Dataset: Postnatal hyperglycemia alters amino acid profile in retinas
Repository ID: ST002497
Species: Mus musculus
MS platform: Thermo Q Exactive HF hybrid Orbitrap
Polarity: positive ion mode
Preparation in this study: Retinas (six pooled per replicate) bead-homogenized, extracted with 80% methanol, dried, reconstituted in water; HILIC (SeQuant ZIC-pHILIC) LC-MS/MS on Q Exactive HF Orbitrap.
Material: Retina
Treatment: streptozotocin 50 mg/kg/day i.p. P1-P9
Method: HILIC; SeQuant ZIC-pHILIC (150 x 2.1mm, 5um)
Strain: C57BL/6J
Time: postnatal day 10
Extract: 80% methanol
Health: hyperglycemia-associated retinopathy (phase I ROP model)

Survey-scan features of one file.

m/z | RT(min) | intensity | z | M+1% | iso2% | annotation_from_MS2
307.1900 | 2.59 | 5.1e5 | 1 | 25 | - |
328.3206 | 2.62 | 4.0e7 | 1 | 22 | 2 |
393.2855 | 2.62 | 3.5e6 | 1 | 22 | 2 |
174.1277 | 2.62 | 2.3e6 | 1 | 10 | - | 2,2,4-Trimethyl-1,2-dihydroquinoline, C12H15N [M+H]+
376.2591 | 2.62 | 7.0e5 | 1 | 22 | - |
284.2945 | 2.62 | 5.6e5 | 1 | 23 | - |
314.3050 | 2.65 | 6.6e5 | 1 | 24 | - |
259.1901 | 2.68 | 1.1e6 | 1 | 14 | - |
307.2165 | 2.68 | 8.7e5 | 1 | 26 | - |
404.2063 | 2.71 | 3.9e7 | 1 | 24 | 3 | C22H30NO6+
387.1796 | 2.71 | 2.3e7 | 1 | 23 | 3 | C22H27O6+
300.2894 | 2.71 | 1.5e7 | 1 | 17 | 1 |
311.1849 | 2.71 | 8.3e5 | 1 | 17 | - |
442.3371 | 2.71 | 6.2e5 | 1 | 23 | - |
279.2315 | 2.71 | 5.8e5 | 1 | 21 | - |
430.2027 | 2.71 | 5.7e5 | 1 | 27 | - |
331.2163 | 2.71 | 4.4e5 | 1 | 25 | - |
267.1224 | 2.74 | 1.8e6 | 1 | 15 | - | C14H19O5+
105.0703 | 2.74 | 1.4e6 | 1 | 7 | - | C8H9+
121.0650 | 2.74 | 6.6e5 | - | - | - |
236.1126 | 2.74 | 4.9e5 | - | - | - |
272.2580 | 2.74 | 4.2e5 | 1 | 16 | - |
215.1575 | 2.77 | 2.4e6 | 1 | 9 | 3 |
243.1826 | 2.77 | 1.3e6 | 2 | 29 | - |
384.2953 | 2.77 | 9.2e5 | 1 | 18 | - |
194.1399 | 2.77 | 4.8e5 | - | - | - |
288.1049 | 2.77 | 4.3e5 | 1 | 18 | - |
316.2115 | 2.80 | 2.0e6 | 1 | 14 | - |
206.0666 | 2.80 | 1.4e6 | 1 | 7 | - | C8H16NOS2+
116.0531 | 2.80 | 7.8e5 | - | - | - |
267.1852 | 2.80 | 5.0e5 | 1 | 16 | - |
300.1591 | 2.83 | 5.4e6 | 1 | 17 | 1 |
241.1729 | 2.83 | 1.1e6 | 1 | 13 | - |
199.1803 | 2.85 | 8.9e6 | 1 | 9 | - | C11H23N2O+
203.1210 | 2.85 | 8.6e5 | 1 | 10 | - |
326.2533 | 2.85 | 6.8e5 | 1 | 15 | - |
229.1366 | 2.88 | 5.8e7 | 1 | 12 | 4 | C11H21N2OS+
309.2266 | 2.88 | 7.1e5 | 1 | 17 | - |
272.1311 | 2.88 | 4.2e5 | - | - | - |
187.1261 | 2.91 | 3.5e7 | 1 | 9 | 3 |
225.1959 | 2.91 | 3.1e7 | 1 | 13 | 1 |
178.0353 | 2.91 | 1.9e6 | - | - | - |
88.0221 | 2.91 | 1.1e6 | - | - | - |
496.3394 | 2.91 | 9.4e5 | - | - | - | LPC 16:0, C24H50NO7P [M+H]+
238.1638 | 2.91 | 8.0e5 | - | - | - |
130.0321 | 2.91 | 5.2e5 | - | - | - |
194.1173 | 2.91 | 5.1e5 | - | - | - |
229.1983 | 2.91 | 4.5e5 | - | - | - |
358.9793 | 2.91 | 4.2e5 | - | - | - |
251.1848 | 2.94 | 1.8e6 | 1 | 12 | - |
220.0458 | 2.94 | 1.7e6 | 1 | 10 | 9 |
238.0321 | 2.94 | 1.0e6 | 1 | 13 | 32 |
213.1025 | 2.96 | 7.1e5 | 1 | 10 | - |
437.3483 | 2.96 | 7.1e5 | 1 | 31 | - |
220.0885 | 2.96 | 4.9e5 | 1 | 9 | 22 |
163.1327 | 2.96 | 4.6e5 | - | - | - |
213.2141 | 2.96 | 4.4e5 | 1 | 24 | - |
238.0989 | 2.99 | 1.2e8 | 1 | 14 | 32 | Ketamine, C13H16ClNO [M+H]+
88.0762 | 2.99 | 1.9e6 | - | - | - |
207.0569 | 2.99 | 1.6e6 | 1 | 11 | 29 | C12H12ClO+
125.0153 | 2.99 | 1.3e6 | 1 | 7 | 29 |
179.0619 | 2.99 | 7.8e5 | 1 | 12 | 27 |
251.9806 | 2.99 | 7.7e5 | 1 | 8 | - |
359.9872 | 2.99 | 6.9e5 | 1 | 10 | - |
214.1567 | 2.99 | 5.1e5 | - | - | - |
222.1123 | 2.99 | 4.5e5 | - | - | - |
372.3102 | 2.99 | 4.3e5 | 1 | 25 | - |
213.1593 | 3.01 | 1.0e8 | 1 | 12 | - |
171.1488 | 3.01 | 6.0e7 | 1 | 10 | - |
217.1002 | 3.01 | 1.1e6 | 1 | 13 | 5 | C9H17N2O2S+
425.3116 | 3.01 | 4.5e5 | 1 | 22 | - |
215.0957 | 3.01 | 4.2e5 | - | - | - |
171.1079 | 3.06 | 4.5e5 | - | - | - |
175.0897 | 3.08 | 1.4e6 | 1 | 7 | 5 |
324.0828 | 3.08 | 5.2e5 | 1 | 15 | - |
221.0739 | 3.11 | 3.6e6 | 1 | 10 | 3 | 2-(4-Morpholinyl)benzothiazole, C11H12N2OS [M+H]+
173.1104 | 3.11 | 1.6e6 | 1 | 7 | 3 |
344.2788 | 3.11 | 6.1e5 | 1 | 20 | - |
244.1900 | 3.11 | 4.6e5 | 1 | 13 | - |
195.1236 | 3.13 | 1.1e6 | 1 | 6 | 8 | C9H15N4O+
210.1697 | 3.13 | 6.0e5 | 1 | 8 | - |
193.1431 | 3.15 | 1.5e6 | 1 | 8 | - | C9H21O4+
179.0636 | 3.15 | 4.8e5 | 1 | 8 | - |
201.1230 | 3.17 | 1.1e6 | 1 | 8 | - |
344.2273 | 3.19 | 4.4e5 | 1 | 16 | - |
157.1333 | 3.22 | 5.2e6 | 1 | 7 | - | C8H17N2O+
156.1381 | 3.22 | 3.5e6 | 1 | 7 | 11 |
159.1126 | 3.24 | 2.4e6 | 1 | 5 | - | C7H15N2O2+
98.0717 | 3.24 | 9.1e5 | - | - | - |
300.2012 | 3.24 | 6.7e5 | 1 | 11 | - |
262.1644 | 3.24 | 4.9e5 | 1 | 10 | - |
112.0872 | 3.24 | 4.5e5 | - | - | - |
215.1387 | 3.24 | 4.5e5 | 1 | 9 | - |
194.1173 | 3.26 | 2.3e6 | - | - | - | C11H16NO2+
161.0741 | 3.26 | 2.3e6 | 1 | 4 | 3 | C6H13N2OS+
265.1640 | 3.26 | 9.9e5 | 1 | 10 | - |
176.0737 | 3.29 | 3.3e6 | 1 | 6 | - | C7H14NO2S+
302.1956 | 3.29 | 2.2e6 | 1 | 14 | - |
192.1592 | 3.29 | 1.7e6 | 1 | 7 | - | Triisopropanolamine, C9H21NO3 [M+H]+
187.1438 | 3.29 | 1.1e6 | 1 | 7 | - | C9H19N2O2+
239.1483 | 3.29 | 9.6e5 | 1 | 8 | 3 |
256.1749 | 3.29 | 9.2e5 | - | - | - |
239.1386 | 3.29 | 7.8e5 | 1 | 9 | 4 |
208.0965 | 3.29 | 6.3e5 | 1 | 8 | - |
288.2163 | 3.29 | 5.2e5 | 1 | 14 | - |
332.2424 | 3.31 | 4.5e5 | 1 | 17 | - |
171.1126 | 3.34 | 9.7e5 | - | - | - | C8H15N2O2+
173.0741 | 3.34 | 4.5e5 | - | - | - |
117.1024 | 3.39 | 2.2e6 | 1 | 4 | - |
195.1224 | 3.39 | 6.9e5 | - | - | - | C9H15N4O+
143.1178 | 3.48 | 6.5e6 | 1 | 7 | - |
145.0969 | 3.48 | 2.2e6 | 1 | 5 | - |
114.0915 | 3.48 | 1.3e6 | 1 | 5 | - |
162.0581 | 3.59 | 1.6e6 | - | - | - |
181.0258 | 3.61 | 6.0e5 | 1 | 4 | - |
198.0523 | 3.61 | 4.6e5 | 1 | 4 | - |
260.1852 | 3.72 | 4.5e5 | - | - | - |
138.0913 | 3.72 | 4.1e5 | 1 | 7 | - |
221.1104 | 3.86 | 5.4e6 | 1 | 13 | 4 | C12H16N2S [M+H]+
100.0761 | 3.88 | 4.6e5 | - | - | - |
144.9820 | 4.02 | 3.9e6 | 1 | 4 | 46 |
174.0218 | 4.02 | 4.1e5 | - | - | - |
298.0964 | 4.09 | 5.6e6 | 1 | 11 | 4 |
131.0814 | 4.22 | 1.1e7 | 1 | 5 | - |
159.1126 | 4.22 | 2.5e6 | 1 | 6 | - |
88.0762 | 4.22 | 2.3e6 | 1 | 4 | 4 |
92.0375 | 4.22 | 4.3e5 | - | - | - |
89.0715 | 4.24 | 3.7e6 | 1 | 2 | - |
123.0304 | 4.26 | 1.7e6 | - | - | - |
122.9805 | 4.35 | 5.3e5 | - | - | - |
123.1291 | 4.35 | 4.8e5 | - | - | - |
123.0312 | 4.37 | 3.4e6 | 1 | 6 | - |
123.0805 | 4.37 | 2.5e6 | 1 | 9 | - |
164.0816 | 4.37 | 1.3e6 | 1 | 9 | - | C8H10N3O+
119.0606 | 4.39 | 9.1e5 | 1 | 4 | - |
79.0218 | 4.39 | 7.0e5 | - | - | - |
123.0552 | 4.42 | 3.4e8 | 1 | 7 | - |
124.0524 | 4.42 | 2.3e6 | 1 | 8 | - |
123.0303 | 4.48 | 3.5e6 | - | - | - |
123.0804 | 4.50 | 2.8e6 | - | - | - |
153.0657 | 4.67 | 2.6e6 | 1 | 6 | - | C7H9N2O2+
148.0425 | 4.76 | 2.9e6 | 1 | 4 | 3 | C5H10NO2S+
250.0931 | 4.76 | 7.6e5 | 1 | 10 | - |
152.0497 | 4.81 | 7.9e5 | - | - | - |
246.1697 | 4.90 | 4.8e6 | 1 | 12 | - |
128.9536 | 4.90 | 8.5e5 | - | - | - |
202.1799 | 5.01 | 2.2e6 | 1 | 10 | - |
226.0530 | 5.10 | 6.1e5 | 1 | 7 | 4 |
232.1541 | 5.61 | 1.3e7 | 1 | 11 | - |
268.0222 | 5.77 | 1.2e6 | 1 | 15 | - |
372.0773 | 5.77 | 5.1e5 | 1 | 13 | - |
137.0650 | 5.79 | 6.6e5 | 1 | 3 | - |
268.1034 | 5.81 | 2.2e8 | 1 | 11 | 1 |
269.1018 | 5.81 | 2.9e6 | 1 | 7 | 5 |
479.1916 | 5.81 | 1.1e6 | 1 | 20 | 3 |
268.1832 | 5.84 | 1.6e6 | - | - | - |
276.1800 | 5.86 | 1.0e6 | 1 | 17 | - | CAR 6:0;O, C13H25NO5 [M+H]+
290.0854 | 5.86 | 6.2e5 | - | - | - |
268.0222 | 5.91 | 1.0e6 | - | - | - |
185.1105 | 5.95 | 5.1e5 | - | - | - |
134.0270 | 5.97 | 1.1e7 | 1 | 3 | 3 |
191.0482 | 5.97 | 1.3e6 | - | - | - | C6H11N2O3S+
91.0258 | 5.97 | 5.7e5 | - | - | - |
138.0340 | 5.99 | 3.4e6 | 1 | 1 | 5 |
88.0221 | 5.99 | 1.9e6 | 1 | 3 | 4 |
92.0375 | 6.01 | 4.6e5 | - | - | - |
150.1123 | 6.03 | 4.1e5 | 1 | 7 | - |
220.1176 | 6.11 | 3.0e7 | 1 | 10 | 1 |
202.1071 | 6.11 | 4.7e5 | 1 | 12 | - |
136.0617 | 6.18 | 1.9e7 | 1 | 5 | - |
242.0996 | 6.18 | 4.2e6 | 1 | 7 | 1 |
160.0967 | 6.22 | 5.3e5 | 1 | 6 | - |
223.9494 | 6.27 | 6.7e5 | - | - | - |
166.0722 | 6.38 | 3.1e6 | 1 | 5 | - | 7-MeG, C6H7N5O [M+H]+
176.0915 | 6.45 | 3.3e6 | 1 | 6 | - |
114.0664 | 6.48 | 3.5e7 | 1 | 4 | - |
218.1384 | 6.50 | 8.2e6 | 1 | 9 | 1 |
104.0710 | 6.50 | 1.5e6 | - | - | - |
234.0767 | 6.62 | 3.2e6 | 1 | 6 | 3 |
180.0323 | 6.62 | 8.7e5 | 1 | 4 | 3 |
95.0609 | 6.62 | 6.8e5 | 1 | 3 | - |
141.0657 | 6.65 | 6.5e6 | 1 | 5 | - |
241.1543 | 6.65 | 4.3e6 | 1 | 10 | - | C12H21N2O3+
113.0349 | 6.65 | 1.2e6 | 1 | 3 | - |
171.1126 | 6.65 | 1.2e6 | 1 | 6 | - | C8H15N2O2+
132.0655 | 6.65 | 1.0e6 | 1 | 5 | - |
245.0764 | 6.65 | 6.5e5 | 1 | 10 | - |
212.0947 | 6.67 | 1.1e7 | 1 | 6 | 3 |
115.0868 | 6.67 | 1.2e6 | 1 | 4 | - |
137.0743 | 6.69 | 4.2e5 | - | - | - |
114.0554 | 6.72 | 7.1e5 | 1 | 5 | - |
137.0163 | 6.72 | 5.9e5 | - | - | - |
229.1543 | 6.75 | 1.9e6 | 1 | 9 | - | C11H21N2O3+
118.0654 | 6.80 | 7.9e5 | 1 | 9 | - |
131.0492 | 6.80 | 5.6e5 | 1 | 11 | - |
166.0860 | 6.82 | 1.4e8 | 1 | 10 | - |
120.0809 | 6.82 | 3.9e7 | 1 | 8 | - |
176.1132 | 6.82 | 2.4e7 | - | - | - |
103.0546 | 6.82 | 3.2e6 | 1 | 6 | - |
175.1099 | 6.82 | 1.7e6 | - | - | - |
144.0807 | 6.82 | 5.5e5 | - | - | - |
207.1124 | 6.82 | 5.2e5 | 1 | 16 | - |
107.0495 | 6.82 | 4.1e5 | - | - | - |
129.1047 | 6.84 | 5.2e6 | - | - | - |
149.0596 | 6.84 | 4.6e5 | - | - | - |
302.1242 | 6.86 | 2.1e7 | 1 | 13 | 1 |
159.0275 | 6.86 | 1.7e7 | 1 | 4 | - |
312.1513 | 6.86 | 3.2e6 | 1 | 5 | - |
137.0743 | 6.86 | 2.4e6 | 1 | 6 | - |
166.1251 | 6.86 | 1.1e6 | 1 | 11 | - |
166.0481 | 6.86 | 1.1e6 | - | - | - |
162.0760 | 6.86 | 4.1e5 | - | - | - |
200.0539 | 6.89 | 1.2e6 | 1 | 8 | 3 |
137.0456 | 6.93 | 2.4e8 | 1 | 6 | - |
295.0657 | 6.93 | 1.1e7 | 1 | 9 | - |
178.0720 | 6.93 | 9.5e5 | 1 | 8 | - |
154.0722 | 6.93 | 8.0e5 | 1 | 7 | - |
201.0518 | 6.93 | 6.6e5 | 1 | 6 | - |
175.0015 | 6.95 | 1.3e6 | 1 | 7 | 7 |
138.0427 | 6.97 | 3.4e6 | 1 | 4 | - |
273.0837 | 6.99 | 3.9e6 | 1 | 11 | - | C10H9N8O2+
137.0169 | 6.99 | 2.4e6 | 1 | 6 | - |
164.0374 | 6.99 | 5.5e5 | - | - | - |
139.0498 | 6.99 | 4.3e5 | - | - | - |
182.1034 | 7.01 | 1.1e6 | 1 | 7 | - |
137.0755 | 7.04 | 1.4e6 | - | - | - |
137.0168 | 7.06 | 1.7e6 | - | - | - |
137.0752 | 7.06 | 1.4e6 | - | - | - |
181.0093 | 7.06 | 4.5e5 | - | - | - |
240.1086 | 7.08 | 7.4e5 | 1 | 12 | - |
112.0508 | 7.10 | 2.4e6 | 1 | 3 | - |
228.0975 | 7.12 | 1.3e6 | 1 | 8 | 1 | C9H14N3O4+
128.9537 | 7.16 | 4.2e5 | - | - | - |
268.1399 | 7.18 | 8.5e5 | 1 | 9 | - |
262.1644 | 7.25 | 3.7e6 | 1 | 11 | 1 | CAR 5:0;O, C12H23NO5 [M+H]+
168.0765 | 7.27 | 5.4e5 | 1 | 7 | - |
124.0871 | 7.27 | 4.8e5 | 1 | 5 | - |
144.1018 | 7.32 | 4.8e5 | 1 | 8 | - |
122.0755 | 7.39 | 4.4e5 | 1 | 15 | - |
132.1019 | 7.41 | 3.6e7 | 1 | 6 | - |
121.0721 | 7.41 | 2.1e7 | 1 | 0 | - |
102.0666 | 7.41 | 4.3e6 | 1 | 2 | - |
219.0972 | 7.41 | 9.8e5 | 1 | 7 | - | C8H15N2O5+
186.0871 | 7.43 | 4.5e5 | - | - | - |
198.0871 | 7.47 | 5.2e5 | 1 | 10 | - |
204.0694 | 7.56 | 2.1e6 | 1 | 10 | - |
205.1203 | 7.58 | 5.7e5 | 1 | 11 | 27 |
204.1227 | 7.60 | 2.4e8 | 1 | 10 | 1 | Acetylcarnitine, C9H17NO4 [M+H]+
85.0290 | 7.60 | 1.6e6 | 1 | 4 | - |
137.0751 | 7.60 | 1.1e6 | 1 | 6 | - |
171.0762 | 7.60 | 5.2e5 | 1 | 9 | - |
130.0499 | 7.63 | 7.3e6 | 1 | 3 | - |
537.1687 | 7.63 | 4.3e6 | 1 | 20 | 3 | C20H25N8O10+
204.1748 | 7.63 | 2.1e6 | 1 | 9 | - |
138.0428 | 7.63 | 1.3e6 | 1 | 5 | - |
372.1509 | 7.63 | 5.1e5 | 1 | 16 | - |
123.0554 | 7.63 | 4.2e5 | - | - | - |
137.0456 | 7.65 | 1.1e8 | 1 | 5 | - |
269.0874 | 7.65 | 7.5e7 | 1 | 10 | 1 |
162.0758 | 7.65 | 5.8e7 | 1 | 6 | 1 |
430.1565 | 7.65 | 3.8e6 | 1 | 15 | 2 |
141.0657 | 7.65 | 3.0e6 | 1 | 7 | - |
84.0450 | 7.65 | 2.3e6 | 1 | 3 | - |
116.0709 | 7.65 | 2.0e6 | 1 | 5 | - |
145.0494 | 7.65 | 1.2e6 | 1 | 5 | - |
314.1453 | 7.65 | 9.6e5 | 1 | 14 | - |
204.1769 | 7.65 | 8.4e5 | 1 | 23 | - |
178.0721 | 7.65 | 4.1e5 | - | - | - |
118.1092 | 7.68 | 1.6e6 | - | - | - |
239.1056 | 7.68 | 1.5e6 | 1 | 11 | 4 | C8H18N2O4S [M+H]+
137.0744 | 7.68 | 1.2e6 | 1 | 6 | - |
270.0848 | 7.68 | 7.4e5 | 1 | 7 | - |
162.1128 | 7.68 | 5.6e5 | 1 | 7 | - |
269.1664 | 7.68 | 5.3e5 | 1 | 11 | - |
559.1506 | 7.70 | 6.3e6 | 1 | 19 | 4 | C20H24N8NaO10+
112.0509 | 7.70 | 7.9e5 | 1 | 5 | - |
118.0637 | 7.72 | 1.6e6 | - | - | - |
400.1823 | 7.72 | 1.4e6 | 1 | 17 | - |
204.0713 | 7.72 | 1.3e6 | - | - | - |
137.0172 | 7.72 | 9.6e5 | - | - | - |
332.0960 | 7.72 | 7.0e5 | 1 | 17 | - |
162.0393 | 7.72 | 4.6e5 | - | - | - |
269.0094 | 7.72 | 4.3e5 | - | - | - |
137.0747 | 7.75 | 8.6e5 | - | - | - |
407.1994 | 7.75 | 7.2e5 | 1 | 14 | - |
139.1188 | 7.83 | 1.8e7 | 1 | 0 | - |
291.0694 | 7.83 | 1.1e7 | 1 | 9 | 1 |
86.0970 | 7.83 | 7.4e6 | 1 | 3 | 3 |
92.1107 | 7.83 | 5.1e6 | - | - | - |
133.1052 | 7.83 | 1.8e6 | - | - | - |
307.0434 | 7.83 | 1.1e6 | 1 | 11 | 7 |
118.0863 | 7.86 | 3.1e8 | 1 | 6 | - |
88.0762 | 7.86 | 1.6e7 | 1 | 3 | - |
189.0866 | 7.86 | 4.9e6 | 1 | 6 | - | Aceglutamide, C7H12N2O4 [M+H]+
119.0834 | 7.86 | 9.6e5 | - | - | - |
235.1647 | 7.86 | 4.9e5 | 1 | 10 | - |
138.1155 | 7.86 | 4.3e5 | - | - | - |
118.0634 | 7.88 | 2.9e6 | 1 | 6 | - |
473.1778 | 7.93 | 5.0e5 | 1 | 25 | - |
248.1488 | 7.95 | 6.1e6 | 1 | 9 | 1 | CAR 4:0;O, C11H21NO5 [M+H]+
150.0242 | 8.01 | 7.4e5 | - | - | - |
148.0604 | 8.01 | 5.3e5 | 1 | 8 | - |
150.0910 | 8.03 | 1.0e6 | 1 | 6 | 5 |
164.0916 | 8.03 | 8.7e5 | 1 | 6 | - |
139.0500 | 8.06 | 1.9e7 | 1 | 6 | - |
151.0577 | 8.06 | 5.7e5 | - | - | - |
205.1494 | 8.06 | 4.1e5 | 1 | 11 | - |
150.0581 | 8.08 | 9.9e7 | 1 | 6 | 5 | Methionine, C5H11NO2S [M+H]+
156.0718 | 8.08 | 2.8e7 | - | - | - |
133.0317 | 8.08 | 1.4e7 | 1 | 4 | 3 |
104.0532 | 8.08 | 4.1e6 | 1 | 3 | 3 |
155.0686 | 8.08 | 1.1e6 | - | - | - |
102.0554 | 8.08 | 7.8e5 | 1 | 3 | - |
205.0968 | 8.11 | 5.1e7 | 1 | 12 | - | Tryptophan, C11H12N2O2 [M+H]+
188.0703 | 8.11 | 2.1e7 | 1 | 11 | - |
227.0787 | 8.11 | 4.0e6 | 1 | 10 | - |
138.0486 | 8.11 | 3.3e6 | - | - | - |
158.0678 | 8.11 | 1.1e6 | - | - | - |
109.0637 | 8.11 | 8.6e5 | - | - | - |
150.0257 | 8.11 | 8.5e5 | 1 | 7 | 6 |
150.0920 | 8.11 | 7.9e5 | 1 | 6 | 6 |
243.0526 | 8.11 | 4.5e5 | 1 | 11 | - |
212.0947 | 8.13 | 9.9e6 | - | - | - |
409.1866 | 8.13 | 1.2e6 | 1 | 25 | 4 | C22H25N4O4+
146.0600 | 8.13 | 1.0e6 | 1 | 12 | - |
159.0915 | 8.13 | 6.5e5 | - | - | - |
144.0807 | 8.13 | 5.3e5 | 1 | 10 | - |
118.0656 | 8.13 | 4.2e5 | 1 | 11 | - |
249.0606 | 8.15 | 7.5e5 | 1 | 14 | - |
205.0430 | 8.15 | 4.3e5 | 1 | 11 | - |
138.0548 | 8.26 | 3.0e6 | 1 | 5 | - |
157.0606 | 8.28 | 5.8e6 | 1 | 6 | 1 |
148.0968 | 8.28 | 7.3e5 | 1 | 4 | - |
245.1605 | 8.33 | 2.7e6 | 1 | 9 | - |
144.9821 | 8.33 | 2.0e6 | - | - | - |
266.0743 | 8.35 | 3.8e6 | 1 | 8 | 1 |
244.0925 | 8.37 | 9.3e6 | 1 | 9 | - |
112.0508 | 8.37 | 6.8e6 | 1 | 4 | - |
487.1781 | 8.37 | 1.9e6 | 1 | 15 | 2 |
146.9803 | 8.37 | 9.5e5 | - | - | - |
187.1076 | 8.46 | 1.3e6 | 1 | 6 | - |
119.0164 | 8.46 | 8.9e5 | 1 | 3 | 3 |
128.9536 | 8.46 | 5.4e5 | - | - | - |
204.1341 | 8.49 | 4.4e5 | 1 | 6 | 3 |
395.1420 | 8.54 | 6.5e5 | 1 | 14 | - |
175.0712 | 8.61 | 5.4e5 | 1 | 4 | - |
174.0385 | 8.65 | 1.1e7 | 1 | 5 | - |
127.0503 | 8.65 | 6.4e6 | 1 | 4 | - |
153.0537 | 8.65 | 5.7e5 | 1 | 4 | - |
152.0565 | 8.68 | 3.6e7 | 1 | 6 | - |
325.0877 | 8.68 | 2.5e6 | 1 | 8 | - |
190.0124 | 8.68 | 8.4e5 | 1 | 4 | 5 |
303.1057 | 8.68 | 5.6e5 | 1 | 10 | - |
104.0710 | 8.74 | 1.5e7 | 1 | 4 | - |
166.0722 | 8.84 | 6.1e5 | 1 | 6 | - |
130.0863 | 8.86 | 1.6e7 | 1 | 6 | - |
588.1104 | 8.86 | 1.9e6 | 1 | 16 | 4 |
84.0814 | 8.86 | 9.3e5 | 1 | 4 | - |
118.1093 | 8.86 | 4.5e5 | - | - | - |
170.0921 | 8.93 | 3.8e6 | 1 | 5 | 1 |
118.1101 | 8.93 | 4.5e5 | - | - | - |
72.0814 | 8.95 | 6.7e6 | 1 | 4 | - |
118.0864 | 8.97 | 5.1e7 | 1 | 6 | - |
124.1001 | 8.97 | 1.5e7 | 1 | 0 | - |
77.0919 | 8.97 | 1.8e6 | - | - | - |
123.0969 | 8.97 | 4.8e5 | - | - | - |
284.0984 | 9.00 | 1.9e7 | 1 | 10 | 1 | C10H14N5O5+
306.0804 | 9.00 | 7.1e6 | 1 | 10 | - | C10H13N5NaO5+
116.0482 | 9.00 | 8.0e5 | - | - | - |
116.0929 | 9.00 | 5.1e5 | - | - | - |
116.0931 | 9.06 | 2.2e6 | - | - | - |
115.0507 | 9.06 | 5.9e5 | - | - | - |
133.0607 | 9.09 | 2.2e6 | 1 | 3 | - |
116.1383 | 9.09 | 4.7e5 | - | - | - |
589.1728 | 9.11 | 9.2e5 | 1 | 25 | 6 |
322.0544 | 9.11 | 6.9e5 | - | - | - |
399.1620 | 9.13 | 9.0e5 | 1 | 14 | - |
116.1156 | 9.13 | 4.7e5 | - | - | - |
203.1387 | 9.18 | 1.6e6 | - | - | - |
116.0494 | 9.18 | 1.2e6 | - | - | - |
122.0599 | 9.21 | 6.4e5 | - | - | - |
116.0707 | 9.23 | 5.2e8 | 1 | 6 | - |
70.0658 | 9.23 | 1.7e7 | 1 | 4 | - |
231.1336 | 9.23 | 2.5e6 | 1 | 11 | - |
75.0762 | 9.23 | 1.1e6 | - | - | - |
157.0969 | 9.23 | 1.1e6 | 1 | 8 | - |
122.0845 | 9.25 | 5.6e7 | - | - | - |
117.0679 | 9.25 | 1.7e6 | 1 | 7 | - |
138.0524 | 9.25 | 8.6e5 | - | - | - |
327.1580 | 9.25 | 5.6e5 | 1 | 14 | - |
116.0932 | 9.27 | 5.8e6 | 1 | 6 | - |
121.0813 | 9.27 | 1.8e6 | - | - | - |
241.1542 | 9.30 | 3.3e6 | 1 | 11 | - | C12H21N2O3+
116.0487 | 9.32 | 3.6e6 | 1 | 8 | - |
160.0966 | 9.32 | 5.1e5 | - | - | - |
122.0607 | 9.32 | 4.4e5 | - | - | - |
116.0483 | 9.34 | 3.4e6 | 1 | 8 | - |
189.1230 | 9.37 | 6.8e5 | 1 | 9 | - |
182.0357 | 9.39 | 8.9e5 | 1 | 15 | - |
234.0766 | 9.41 | 1.7e6 | 1 | 9 | 9 |
